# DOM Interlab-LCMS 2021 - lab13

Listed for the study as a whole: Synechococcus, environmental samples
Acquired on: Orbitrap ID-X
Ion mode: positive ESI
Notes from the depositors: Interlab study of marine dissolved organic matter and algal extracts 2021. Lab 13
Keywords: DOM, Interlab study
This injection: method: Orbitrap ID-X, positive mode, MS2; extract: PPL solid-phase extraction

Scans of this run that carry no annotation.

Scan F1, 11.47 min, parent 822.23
	mz:109.21 intensity:13
	mz:173.54 intensity:47
	mz:173.55 intensity:100
	mz:177.27 intensity:15
	mz:203.31 intensity:13
	mz:232.03 intensity:12
	mz:279.41 intensity:15
	mz:424.58 intensity:13
	mz:444.19 intensity:13
	mz:570.24 intensity:13
	mz:620.74 intensity:13
	mz:635.56 intensity:13
	mz:755.86 intensity:14
	mz:822.18 intensity:14

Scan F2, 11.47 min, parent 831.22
	mz:104.35 intensity:5
	mz:118.00 intensity:6
	mz:127.66 intensity:6
	mz:149.37 intensity:6
	mz:156.65 intensity:7
	mz:163.27 intensity:7
	mz:173.54 intensity:100
	mz:190.43 intensity:7
	mz:206.20 intensity:9
	mz:245.27 intensity:8
	mz:378.75 intensity:11
	mz:574.12 intensity:9
	mz:747.10 intensity:11
	mz:831.23 intensity:9

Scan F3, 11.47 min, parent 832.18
	mz:97.16 intensity:7
	mz:118.78 intensity:6
	mz:129.92 intensity:7
	mz:140.56 intensity:7
	mz:167.24 intensity:7
	mz:173.54 intensity:15
	mz:173.54 intensity:100
	mz:201.16 intensity:8
	mz:217.37 intensity:7
	mz:247.38 intensity:8
	mz:251.34 intensity:8
	mz:671.47 intensity:10
	mz:832.18 intensity:10
	mz:832.25 intensity:25

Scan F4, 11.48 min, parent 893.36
	mz:121.22 intensity:8
	mz:162.30 intensity:5
	mz:173.54 intensity:100
	mz:177.90 intensity:6
	mz:179.80 intensity:5
	mz:194.50 intensity:5
	mz:197.80 intensity:6
	mz:255.39 intensity:7
	mz:261.41 intensity:7
	mz:375.57 intensity:7
	mz:727.40 intensity:8
	mz:818.95 intensity:7
	mz:834.20 intensity:9
	mz:843.38 intensity:9

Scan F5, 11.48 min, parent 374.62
	mz:233.38 intensity:16
	mz:247.41 intensity:9
	mz:251.41 intensity:7
	mz:265.44 intensity:35
	mz:266.45 intensity:7
	mz:275.44 intensity:100
	mz:276.44 intensity:16
	mz:293.47 intensity:17
	mz:307.50 intensity:61
	mz:308.50 intensity:13
	mz:325.52 intensity:11
	mz:339.55 intensity:9
	mz:343.55 intensity:8
	mz:374.71 intensity:12

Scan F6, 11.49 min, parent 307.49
	mz:81.15 intensity:25
	mz:93.16 intensity:24
	mz:95.18 intensity:28
	mz:107.19 intensity:24
	mz:119.20 intensity:22
	mz:121.18 intensity:21
	mz:177.27 intensity:21
	mz:233.38 intensity:32
	mz:247.41 intensity:29
	mz:275.44 intensity:100
	mz:275.47 intensity:43
	mz:289.47 intensity:48
	mz:307.49 intensity:51
	mz:307.53 intensity:52

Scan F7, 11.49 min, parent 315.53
	mz:67.12 intensity:16
	mz:81.15 intensity:34
	mz:95.18 intensity:42
	mz:107.19 intensity:13
	mz:109.21 intensity:23
	mz:121.22 intensity:27
	mz:139.21 intensity:12
	mz:187.33 intensity:100
	mz:189.35 intensity:12
	mz:205.36 intensity:98
	mz:233.38 intensity:12
	mz:237.42 intensity:44
	mz:251.41 intensity:14
	mz:267.46 intensity:19

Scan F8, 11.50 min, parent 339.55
	mz:81.15 intensity:31
	mz:90.14 intensity:29
	mz:95.18 intensity:41
	mz:137.23 intensity:36
	mz:151.26 intensity:35
	mz:165.29 intensity:34
	mz:191.30 intensity:35
	mz:247.41 intensity:30
	mz:261.44 intensity:36
	mz:275.44 intensity:60
	mz:289.47 intensity:76
	mz:289.50 intensity:84
	mz:307.49 intensity:97
	mz:321.56 intensity:100

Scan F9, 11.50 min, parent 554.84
	mz:107.19 intensity:35
	mz:327.53 intensity:39
	mz:413.61 intensity:38
	mz:427.64 intensity:35
	mz:441.63 intensity:30
	mz:445.66 intensity:53
	mz:473.69 intensity:35
	mz:487.72 intensity:56
	mz:505.74 intensity:100
	mz:506.75 intensity:59
	mz:519.77 intensity:42
	mz:519.81 intensity:33
	mz:537.80 intensity:37
	mz:554.83 intensity:33

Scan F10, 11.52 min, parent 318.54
	mz:81.15 intensity:4
	mz:95.18 intensity:4
	mz:111.15 intensity:14
	mz:121.22 intensity:4
	mz:163.31 intensity:6
	mz:173.30 intensity:4
	mz:181.34 intensity:27
	mz:191.33 intensity:4
	mz:209.36 intensity:11
	mz:219.36 intensity:4
	mz:237.38 intensity:23
	mz:255.41 intensity:100
	mz:256.42 intensity:9
	mz:269.44 intensity:23

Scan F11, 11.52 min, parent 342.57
	mz:149.24 intensity:34
	mz:191.30 intensity:21
	mz:201.36 intensity:18
	mz:229.39 intensity:50
	mz:247.41 intensity:34
	mz:257.41 intensity:21
	mz:275.44 intensity:91
	mz:276.44 intensity:14
	mz:279.47 intensity:100
	mz:280.48 intensity:15
	mz:293.47 intensity:76
	mz:311.49 intensity:15
	mz:325.52 intensity:65
	mz:326.53 intensity:11

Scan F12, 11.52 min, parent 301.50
	mz:81.15 intensity:12
	mz:83.13 intensity:9
	mz:93.16 intensity:8
	mz:95.18 intensity:13
	mz:111.15 intensity:34
	mz:121.22 intensity:10
	mz:163.31 intensity:16
	mz:173.30 intensity:10
	mz:181.34 intensity:58
	mz:191.33 intensity:8
	mz:209.36 intensity:22
	mz:219.36 intensity:11
	mz:237.38 intensity:79
	mz:255.41 intensity:100

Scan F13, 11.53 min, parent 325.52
	mz:81.15 intensity:16
	mz:95.18 intensity:20
	mz:107.19 intensity:19
	mz:121.22 intensity:16
	mz:149.24 intensity:48
	mz:191.30 intensity:25
	mz:201.36 intensity:22
	mz:229.39 intensity:46
	mz:247.41 intensity:38
	mz:257.41 intensity:21
	mz:275.44 intensity:69
	mz:275.47 intensity:23
	mz:279.47 intensity:100
	mz:293.46 intensity:30

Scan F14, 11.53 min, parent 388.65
	mz:95.18 intensity:10
	mz:109.21 intensity:12
	mz:261.44 intensity:16
	mz:279.47 intensity:27
	mz:289.47 intensity:40
	mz:293.50 intensity:13
	mz:307.49 intensity:100
	mz:308.50 intensity:19
	mz:321.52 intensity:27
	mz:339.55 intensity:15
	mz:347.53 intensity:26
	mz:357.52 intensity:11
	mz:388.71 intensity:24
	mz:388.74 intensity:17

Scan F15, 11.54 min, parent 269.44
	mz:67.12 intensity:18
	mz:81.15 intensity:24
	mz:83.13 intensity:32
	mz:93.16 intensity:23
	mz:95.18 intensity:35
	mz:107.19 intensity:23
	mz:111.15 intensity:75
	mz:121.22 intensity:24
	mz:163.31 intensity:31
	mz:181.34 intensity:89
	mz:209.36 intensity:44
	mz:219.36 intensity:20
	mz:237.38 intensity:57
	mz:255.41 intensity:100

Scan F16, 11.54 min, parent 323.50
	mz:81.15 intensity:14
	mz:93.16 intensity:12
	mz:95.18 intensity:15
	mz:99.18 intensity:14
	mz:107.19 intensity:12
	mz:109.21 intensity:12
	mz:119.20 intensity:11
	mz:121.22 intensity:14
	mz:273.46 intensity:28
	mz:291.48 intensity:37
	mz:305.51 intensity:13
	mz:323.50 intensity:100
	mz:323.54 intensity:28
	mz:323.58 intensity:13

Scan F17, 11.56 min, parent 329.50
	mz:81.15 intensity:38
	mz:95.18 intensity:40
	mz:107.19 intensity:24
	mz:109.21 intensity:40
	mz:121.22 intensity:35
	mz:135.25 intensity:21
	mz:173.54 intensity:22
	mz:251.45 intensity:44
	mz:279.47 intensity:51
	mz:281.49 intensity:18
	mz:297.50 intensity:45
	mz:329.50 intensity:30
	mz:329.54 intensity:100
	mz:329.61 intensity:62

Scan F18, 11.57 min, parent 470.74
	mz:71.16 intensity:30
	mz:85.19 intensity:26
	mz:89.15 intensity:100
	mz:133.22 intensity:74
	mz:327.53 intensity:24
	mz:329.50 intensity:26
	mz:343.53 intensity:26
	mz:357.52 intensity:25
	mz:361.56 intensity:31
	mz:389.58 intensity:46
	mz:403.61 intensity:28
	mz:421.64 intensity:72
	mz:453.70 intensity:29
	mz:453.79 intensity:70

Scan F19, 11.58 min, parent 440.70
	mz:109.21 intensity:26
	mz:115.23 intensity:38
	mz:117.21 intensity:25
	mz:173.33 intensity:100
	mz:173.54 intensity:34
	mz:309.55 intensity:23
	mz:331.52 intensity:28
	mz:340.59 intensity:64
	mz:359.54 intensity:32
	mz:373.57 intensity:27
	mz:391.60 intensity:52
	mz:405.63 intensity:29
	mz:423.66 intensity:32
	mz:423.75 intensity:47

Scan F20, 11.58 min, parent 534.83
	mz:95.18 intensity:39
	mz:121.22 intensity:42
	mz:123.20 intensity:38
	mz:175.29 intensity:39
	mz:467.71 intensity:38
	mz:485.70 intensity:52
	mz:485.73 intensity:100
	mz:499.73 intensity:40
	mz:499.76 intensity:61
	mz:503.76 intensity:65
	mz:517.79 intensity:60
	mz:534.77 intensity:71
	mz:534.80 intensity:59
	mz:534.84 intensity:43

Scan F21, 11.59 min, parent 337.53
	mz:81.15 intensity:36
	mz:89.15 intensity:15
	mz:109.17 intensity:38
	mz:111.15 intensity:9
	mz:163.27 intensity:10
	mz:181.30 intensity:11
	mz:195.32 intensity:10
	mz:227.35 intensity:13
	mz:259.43 intensity:11
	mz:287.45 intensity:26
	mz:305.48 intensity:45
	mz:319.51 intensity:17
	mz:321.58 intensity:16
	mz:337.53 intensity:100

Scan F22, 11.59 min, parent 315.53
	mz:67.12 intensity:29
	mz:81.15 intensity:34
	mz:95.18 intensity:51
	mz:107.19 intensity:18
	mz:109.21 intensity:25
	mz:121.22 intensity:33
	mz:187.33 intensity:74
	mz:189.35 intensity:21
	mz:205.36 intensity:53
	mz:233.38 intensity:15
	mz:237.42 intensity:53
	mz:239.44 intensity:39
	mz:251.41 intensity:24
	mz:267.46 intensity:100

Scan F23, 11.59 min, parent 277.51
	mz:57.13 intensity:32
	mz:69.14 intensity:5
	mz:71.16 intensity:53
	mz:85.19 intensity:25
	mz:89.15 intensity:100
	mz:107.18 intensity:5
	mz:130.22 intensity:10
	mz:133.22 intensity:19
	mz:151.25 intensity:37
	mz:245.40 intensity:9
	mz:263.39 intensity:4
	mz:277.42 intensity:14
	mz:277.46 intensity:5
	mz:277.49 intensity:8

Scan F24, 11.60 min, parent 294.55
	mz:57.13 intensity:28
	mz:71.16 intensity:42
	mz:81.15 intensity:9
	mz:85.19 intensity:26
	mz:89.15 intensity:100
	mz:109.21 intensity:11
	mz:133.22 intensity:28
	mz:149.28 intensity:8
	mz:151.25 intensity:89
	mz:235.40 intensity:8
	mz:262.44 intensity:12
	mz:263.43 intensity:8
	mz:277.49 intensity:13
	mz:277.51 intensity:41

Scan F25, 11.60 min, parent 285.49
	mz:95.18 intensity:6
	mz:109.21 intensity:6
	mz:119.20 intensity:5
	mz:123.20 intensity:6
	mz:133.23 intensity:8
	mz:137.23 intensity:6
	mz:151.26 intensity:5
	mz:189.35 intensity:18
	mz:199.35 intensity:7
	mz:207.38 intensity:17
	mz:217.37 intensity:10
	mz:235.40 intensity:100
	mz:253.43 intensity:13
	mz:271.46 intensity:9

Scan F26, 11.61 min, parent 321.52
	mz:71.16 intensity:31
	mz:81.15 intensity:11
	mz:85.19 intensity:16
	mz:89.15 intensity:80
	mz:95.18 intensity:13
	mz:113.17 intensity:23
	mz:121.22 intensity:11
	mz:133.22 intensity:28
	mz:195.32 intensity:31
	mz:261.44 intensity:21
	mz:271.44 intensity:20
	mz:289.47 intensity:100
	mz:321.52 intensity:84
	mz:321.58 intensity:13

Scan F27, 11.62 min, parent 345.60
	mz:69.14 intensity:36
	mz:81.15 intensity:59
	mz:85.19 intensity:60
	mz:93.16 intensity:36
	mz:95.18 intensity:77
	mz:109.21 intensity:36
	mz:113.21 intensity:61
	mz:121.22 intensity:57
	mz:139.25 intensity:47
	mz:277.49 intensity:100
	mz:295.52 intensity:66
	mz:309.55 intensity:80
	mz:345.55 intensity:43
	mz:345.68 intensity:68

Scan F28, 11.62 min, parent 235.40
	mz:81.15 intensity:28
	mz:91.14 intensity:26
	mz:95.18 intensity:35
	mz:107.19 intensity:21
	mz:119.20 intensity:28
	mz:123.20 intensity:22
	mz:133.23 intensity:64
	mz:137.23 intensity:22
	mz:147.26 intensity:24
	mz:151.26 intensity:26
	mz:189.35 intensity:72
	mz:207.38 intensity:25
	mz:217.37 intensity:31
	mz:235.40 intensity:100

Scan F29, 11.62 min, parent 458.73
	mz:107.19 intensity:31
	mz:109.21 intensity:33
	mz:121.22 intensity:33
	mz:285.43 intensity:31
	mz:317.49 intensity:46
	mz:345.51 intensity:48
	mz:349.55 intensity:32
	mz:359.54 intensity:33
	mz:359.58 intensity:51
	mz:377.57 intensity:100
	mz:391.60 intensity:39
	mz:391.64 intensity:34
	mz:409.63 intensity:87
	mz:427.63 intensity:32

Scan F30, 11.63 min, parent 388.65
	mz:95.18 intensity:10
	mz:133.23 intensity:11
	mz:179.28 intensity:16
	mz:261.44 intensity:20
	mz:279.47 intensity:17
	mz:289.47 intensity:100
	mz:290.47 intensity:16
	mz:307.49 intensity:29
	mz:321.52 intensity:44
	mz:339.55 intensity:16
	mz:353.58 intensity:11
	mz:356.65 intensity:12
	mz:388.71 intensity:31
	mz:388.74 intensity:19

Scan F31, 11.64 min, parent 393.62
	mz:93.16 intensity:15
	mz:121.22 intensity:15
	mz:133.23 intensity:15
	mz:283.45 intensity:15
	mz:313.45 intensity:13
	mz:315.51 intensity:17
	mz:317.49 intensity:15
	mz:329.50 intensity:19
	mz:345.51 intensity:18
	mz:361.56 intensity:22
	mz:393.58 intensity:17
	mz:393.61 intensity:100
	mz:393.65 intensity:16
	mz:393.78 intensity:26

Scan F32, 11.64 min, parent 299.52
	mz:57.13 intensity:12
	mz:81.15 intensity:12
	mz:95.18 intensity:18
	mz:107.19 intensity:12
	mz:109.21 intensity:16
	mz:121.22 intensity:14
	mz:147.26 intensity:19
	mz:203.38 intensity:23
	mz:213.38 intensity:12
	mz:231.40 intensity:26
	mz:249.43 intensity:100
	mz:267.46 intensity:25
	mz:281.49 intensity:23
	mz:283.47 intensity:14

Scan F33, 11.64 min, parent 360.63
	mz:81.15 intensity:10
	mz:97.20 intensity:12
	mz:109.21 intensity:10
	mz:125.22 intensity:19
	mz:163.27 intensity:21
	mz:193.31 intensity:10
	mz:195.33 intensity:9
	mz:203.33 intensity:12
	mz:275.47 intensity:24
	mz:293.50 intensity:88
	mz:294.51 intensity:14
	mz:307.53 intensity:22
	mz:325.56 intensity:100
	mz:326.56 intensity:21

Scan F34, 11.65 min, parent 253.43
	mz:81.15 intensity:21
	mz:95.18 intensity:17
	mz:107.19 intensity:13
	mz:109.21 intensity:12
	mz:119.20 intensity:16
	mz:123.20 intensity:20
	mz:133.23 intensity:28
	mz:179.32 intensity:59
	mz:189.35 intensity:21
	mz:193.35 intensity:13
	mz:207.38 intensity:15
	mz:221.37 intensity:16
	mz:235.40 intensity:100
	mz:253.43 intensity:23

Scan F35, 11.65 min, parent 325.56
	mz:71.16 intensity:8
	mz:83.17 intensity:9
	mz:153.21 intensity:10
	mz:163.27 intensity:13
	mz:209.32 intensity:100
	mz:210.33 intensity:11
	mz:237.35 intensity:86
	mz:238.35 intensity:11
	mz:269.41 intensity:26
	mz:275.47 intensity:14
	mz:293.47 intensity:11
	mz:293.50 intensity:36
	mz:325.52 intensity:9
	mz:325.56 intensity:10

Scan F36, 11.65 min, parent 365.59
	mz:95.18 intensity:2
	mz:109.21 intensity:3
	mz:121.22 intensity:3
	mz:173.55 intensity:2
	mz:199.37 intensity:5
	mz:231.37 intensity:3
	mz:245.40 intensity:2
	mz:273.42 intensity:3
	mz:333.50 intensity:3
	mz:333.54 intensity:3
	mz:365.54 intensity:2
	mz:365.56 intensity:3
	mz:365.59 intensity:100
	mz:365.71 intensity:12

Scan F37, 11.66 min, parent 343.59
	mz:67.12 intensity:20
	mz:71.16 intensity:21
	mz:81.15 intensity:29
	mz:95.18 intensity:31
	mz:97.20 intensity:21
	mz:107.19 intensity:22
	mz:109.21 intensity:29
	mz:125.22 intensity:31
	mz:163.27 intensity:30
	mz:275.47 intensity:38
	mz:293.50 intensity:100
	mz:307.53 intensity:28
	mz:325.56 intensity:47
	mz:343.53 intensity:21

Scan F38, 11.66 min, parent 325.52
	mz:109.21 intensity:7
	mz:111.15 intensity:6
	mz:153.21 intensity:9
	mz:163.27 intensity:7
	mz:191.30 intensity:7
	mz:209.32 intensity:100
	mz:210.33 intensity:7
	mz:237.35 intensity:85
	mz:238.35 intensity:9
	mz:269.41 intensity:28
	mz:275.47 intensity:10
	mz:293.47 intensity:11
	mz:293.50 intensity:24
	mz:325.52 intensity:9

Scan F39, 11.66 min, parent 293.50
	mz:57.13 intensity:33
	mz:81.15 intensity:31
	mz:95.14 intensity:33
	mz:95.18 intensity:36
	mz:165.25 intensity:25
	mz:177.27 intensity:73
	mz:191.30 intensity:39
	mz:193.28 intensity:27
	mz:209.32 intensity:29
	mz:233.38 intensity:48
	mz:237.35 intensity:42
	mz:261.41 intensity:100
	mz:275.47 intensity:43
	mz:293.50 intensity:86

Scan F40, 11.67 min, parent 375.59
	mz:81.15 intensity:46
	mz:95.18 intensity:44
	mz:121.22 intensity:31
	mz:125.22 intensity:40
	mz:139.25 intensity:29
	mz:189.30 intensity:32
	mz:203.33 intensity:100
	mz:217.36 intensity:44
	mz:343.53 intensity:32
	mz:359.60 intensity:34
	mz:375.59 intensity:74
	mz:375.63 intensity:28
	mz:375.68 intensity:79
	mz:375.72 intensity:80

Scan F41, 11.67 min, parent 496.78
	mz:95.18 intensity:37
	mz:119.20 intensity:42
	mz:121.22 intensity:35
	mz:149.24 intensity:36
	mz:173.55 intensity:64
	mz:283.45 intensity:50
	mz:399.61 intensity:38
	mz:417.60 intensity:43
	mz:431.67 intensity:56
	mz:449.66 intensity:100
	mz:449.70 intensity:77
	mz:463.69 intensity:34
	mz:463.73 intensity:55
	mz:481.73 intensity:39

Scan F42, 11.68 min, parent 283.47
	mz:57.13 intensity:60
	mz:71.16 intensity:54
	mz:93.16 intensity:42
	mz:95.18 intensity:91
	mz:107.19 intensity:66
	mz:109.21 intensity:100
	mz:121.22 intensity:52
	mz:123.24 intensity:44
	mz:163.31 intensity:54
	mz:165.33 intensity:42
	mz:205.36 intensity:62
	mz:251.41 intensity:51
	mz:269.44 intensity:52
	mz:283.47 intensity:57

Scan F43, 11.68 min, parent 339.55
	mz:69.14 intensity:62
	mz:81.15 intensity:71
	mz:83.17 intensity:48
	mz:95.18 intensity:100
	mz:109.21 intensity:58
	mz:119.20 intensity:40
	mz:121.22 intensity:40
	mz:249.40 intensity:38
	mz:261.44 intensity:51
	mz:279.47 intensity:44
	mz:289.47 intensity:75
	mz:289.50 intensity:89
	mz:307.49 intensity:64
	mz:321.56 intensity:56

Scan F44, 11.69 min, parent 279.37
	mz:67.12 intensity:5
	mz:81.15 intensity:6
	mz:95.18 intensity:8
	mz:107.19 intensity:5
	mz:121.22 intensity:5
	mz:137.23 intensity:4
	mz:149.17 intensity:7
	mz:201.25 intensity:11
	mz:219.27 intensity:32
	mz:219.36 intensity:9
	mz:247.41 intensity:9
	mz:279.37 intensity:100
	mz:279.47 intensity:9
	mz:279.51 intensity:7

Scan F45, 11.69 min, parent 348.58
	mz:69.14 intensity:47
	mz:83.17 intensity:21
	mz:97.20 intensity:25
	mz:111.19 intensity:72
	mz:125.18 intensity:38
	mz:125.22 intensity:41
	mz:129.22 intensity:70
	mz:143.21 intensity:100
	mz:157.24 intensity:38
	mz:157.28 intensity:21
	mz:175.27 intensity:98
	mz:189.30 intensity:33
	mz:203.33 intensity:53
	mz:317.51 intensity:28

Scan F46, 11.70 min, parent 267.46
	mz:67.12 intensity:21
	mz:81.15 intensity:31
	mz:93.16 intensity:24
	mz:95.18 intensity:34
	mz:109.21 intensity:20
	mz:119.20 intensity:24
	mz:133.23 intensity:30
	mz:189.35 intensity:41
	mz:207.38 intensity:31
	mz:217.37 intensity:21
	mz:235.40 intensity:100
	mz:239.44 intensity:22
	mz:249.43 intensity:60
	mz:267.46 intensity:87

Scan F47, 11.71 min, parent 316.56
	mz:69.14 intensity:6
	mz:81.15 intensity:9
	mz:95.18 intensity:8
	mz:109.21 intensity:6
	mz:182.34 intensity:9
	mz:239.44 intensity:19
	mz:249.43 intensity:26
	mz:252.42 intensity:13
	mz:267.46 intensity:100
	mz:268.46 intensity:11
	mz:270.45 intensity:17
	mz:281.49 intensity:6
	mz:285.43 intensity:8
	mz:316.61 intensity:6

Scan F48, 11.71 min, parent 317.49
	mz:69.14 intensity:15
	mz:81.15 intensity:13
	mz:109.21 intensity:13
	mz:143.21 intensity:16
	mz:173.54 intensity:45
	mz:240.44 intensity:16
	mz:243.38 intensity:18
	mz:250.44 intensity:27
	mz:257.41 intensity:22
	mz:268.46 intensity:100
	mz:285.43 intensity:36
	mz:317.37 intensity:14
	mz:317.49 intensity:32
	mz:317.53 intensity:35

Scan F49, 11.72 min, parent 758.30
	mz:137.18 intensity:62
	mz:157.26 intensity:5
	mz:173.54 intensity:54
	mz:173.55 intensity:8
	mz:189.31 intensity:5
	mz:191.29 intensity:5
	mz:215.32 intensity:6
	mz:415.68 intensity:25
	mz:416.69 intensity:6
	mz:447.74 intensity:31
	mz:503.07 intensity:5
	mz:710.02 intensity:6
	mz:758.13 intensity:6
	mz:758.30 intensity:100

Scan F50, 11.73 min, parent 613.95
	mz:81.15 intensity:12
	mz:89.15 intensity:13
	mz:123.20 intensity:14
	mz:125.22 intensity:14
	mz:137.23 intensity:16
	mz:161.26 intensity:12
	mz:173.54 intensity:32
	mz:173.55 intensity:20
	mz:175.28 intensity:13
	mz:288.58 intensity:22
	mz:415.67 intensity:17
	mz:565.83 intensity:18
	mz:613.86 intensity:19
	mz:613.91 intensity:100

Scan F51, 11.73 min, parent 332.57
	mz:113.17 intensity:4
	mz:121.22 intensity:6
	mz:163.31 intensity:5
	mz:181.34 intensity:28
	mz:205.36 intensity:4
	mz:223.39 intensity:11
	mz:233.38 intensity:4
	mz:251.41 intensity:21
	mz:255.45 intensity:5
	mz:269.44 intensity:100
	mz:270.45 intensity:11
	mz:283.47 intensity:23
	mz:284.48 intensity:4
	mz:332.66 intensity:7

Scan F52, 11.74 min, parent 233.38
	mz:119.20 intensity:9
	mz:131.22 intensity:11
	mz:145.24 intensity:15
	mz:159.24 intensity:100
	mz:159.27 intensity:12
	mz:173.27 intensity:9
	mz:173.30 intensity:14
	mz:173.54 intensity:24
	mz:173.55 intensity:7
	mz:193.31 intensity:10
	mz:215.36 intensity:11
	mz:233.35 intensity:24
	mz:233.38 intensity:35
	mz:233.42 intensity:8

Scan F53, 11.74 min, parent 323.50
	mz:95.18 intensity:9
	mz:109.21 intensity:11
	mz:137.23 intensity:17
	mz:165.25 intensity:45
	mz:207.31 intensity:14
	mz:263.42 intensity:100
	mz:264.43 intensity:10
	mz:273.46 intensity:35
	mz:283.47 intensity:19
	mz:291.45 intensity:99
	mz:291.48 intensity:94
	mz:292.45 intensity:9
	mz:323.51 intensity:23
	mz:323.54 intensity:17

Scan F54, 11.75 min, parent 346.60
	mz:67.12 intensity:12
	mz:81.15 intensity:16
	mz:83.17 intensity:11
	mz:95.18 intensity:49
	mz:109.21 intensity:100
	mz:127.24 intensity:12
	mz:129.22 intensity:11
	mz:155.26 intensity:15
	mz:173.29 intensity:31
	mz:237.42 intensity:12
	mz:251.45 intensity:27
	mz:279.47 intensity:13
	mz:297.50 intensity:38
	mz:346.68 intensity:29

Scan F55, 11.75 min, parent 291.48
	mz:57.13 intensity:29
	mz:71.16 intensity:28
	mz:85.19 intensity:24
	mz:89.15 intensity:24
	mz:93.16 intensity:24
	mz:107.19 intensity:19
	mz:119.20 intensity:30
	mz:145.24 intensity:20
	mz:147.23 intensity:22
	mz:165.25 intensity:27
	mz:193.31 intensity:79
	mz:273.46 intensity:59
	mz:291.48 intensity:100
	mz:291.52 intensity:23

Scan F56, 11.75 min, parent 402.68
	mz:95.18 intensity:16
	mz:121.22 intensity:19
	mz:135.25 intensity:14
	mz:173.54 intensity:18
	mz:257.44 intensity:16
	mz:275.47 intensity:61
	mz:285.47 intensity:15
	mz:303.50 intensity:100
	mz:304.50 intensity:16
	mz:307.53 intensity:22
	mz:321.52 intensity:44
	mz:335.55 intensity:73
	mz:353.58 intensity:35
	mz:402.74 intensity:49

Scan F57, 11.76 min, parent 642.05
	mz:95.18 intensity:3
	mz:173.55 intensity:7
	mz:532.87 intensity:3
	mz:560.89 intensity:5
	mz:564.93 intensity:10
	mz:565.93 intensity:3
	mz:581.85 intensity:3
	mz:592.95 intensity:53
	mz:593.96 intensity:23
	mz:609.99 intensity:44
	mz:611.00 intensity:18
	mz:625.01 intensity:3
	mz:641.93 intensity:23
	mz:642.05 intensity:100

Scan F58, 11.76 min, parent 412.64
	mz:97.20 intensity:5
	mz:105.14 intensity:21
	mz:107.19 intensity:5
	mz:109.21 intensity:5
	mz:125.22 intensity:6
	mz:149.21 intensity:100
	mz:150.21 intensity:7
	mz:163.24 intensity:8
	mz:229.37 intensity:75
	mz:230.38 intensity:8
	mz:363.54 intensity:6
	mz:363.58 intensity:9
	mz:377.61 intensity:5
	mz:395.64 intensity:5

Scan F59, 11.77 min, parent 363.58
	mz:95.18 intensity:17
	mz:107.19 intensity:20
	mz:109.21 intensity:19
	mz:133.23 intensity:20
	mz:173.55 intensity:26
	mz:271.40 intensity:17
	mz:285.47 intensity:17
	mz:303.50 intensity:18
	mz:313.49 intensity:19
	mz:331.52 intensity:36
	mz:363.54 intensity:20
	mz:363.57 intensity:100
	mz:363.63 intensity:16
	mz:363.75 intensity:19

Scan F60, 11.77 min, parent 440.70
	mz:89.15 intensity:80
	mz:109.21 intensity:33
	mz:133.22 intensity:70
	mz:216.34 intensity:45
	mz:283.46 intensity:32
	mz:313.49 intensity:44
	mz:331.52 intensity:45
	mz:359.54 intensity:55
	mz:363.58 intensity:44
	mz:373.57 intensity:38
	mz:391.60 intensity:100
	mz:405.63 intensity:43
	mz:423.66 intensity:38
	mz:423.75 intensity:95
